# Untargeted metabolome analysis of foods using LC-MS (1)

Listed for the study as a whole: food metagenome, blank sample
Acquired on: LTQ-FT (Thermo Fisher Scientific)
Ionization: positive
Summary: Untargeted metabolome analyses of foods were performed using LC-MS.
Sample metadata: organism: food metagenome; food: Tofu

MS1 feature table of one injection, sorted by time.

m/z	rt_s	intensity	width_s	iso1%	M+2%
665.284	2953	3.7e4	12	32	-
991.516	2953	2.9e4	27	51	-
1107.443	2953	2.9e4	16	59	18
966.437	2953	2.4e4	14	61	-
675.231	2955	6.2e4	16	34	-
522.121	2955	4.8e4	8	-	-
577.157	2955	2.6e4	16	40	-
103.825	2955	2.5e4	10	-	-
549.125	2957	5.2e4	16	23	-
1064.521	2957	2.1e4	15	100	-
967.415	2961	3.6e4	29	-	-
394.617	2961	2.9e4	11	-	-
690.574	2963	4.9e4	15	-	-
613.846	2963	4.7e4	15	-	-
614.737	2963	4.0e4	29	-	-
789.223	2963	3.5e4	27	-	-
552.462	2963	3.3e4	15	-	-
424.973	2963	2.8e4	17	-	-
560.319	2963	2.6e4	29	-	-
677.019	2963	2.6e4	29	-	-
1090.137	2963	2.5e4	21	-	-
271.060	2965	3.0e4	9	-	-
673.218	2965	2.7e4	29	-	-
550.158	2965	2.4e4	15	-	-
519.153	2965	2.3e4	19	30	-
1075.178	2965	2.2e4	13	55	-
1381.075	2965	2.1e4	33	-	-
1091.145	2967	7.5e4	21	48	17
815.301	2967	6.1e4	15	39	-
520.129	2967	5.2e4	25	21	-
962.239	2967	4.8e4	29	-	-
964.820	2967	4.5e4	29	-	-
562.950	2967	4.4e4	29	-	-
103.825	2967	3.7e4	17	-	-
959.673	2967	3.6e4	29	-	-
612.644	2967	3.6e4	29	-	-
750.201	2967	3.5e4	31	-	-
517.715	2967	3.3e4	29	-	-
563.832	2967	3.2e4	29	-	-
561.193	2967	3.2e4	31	-	-
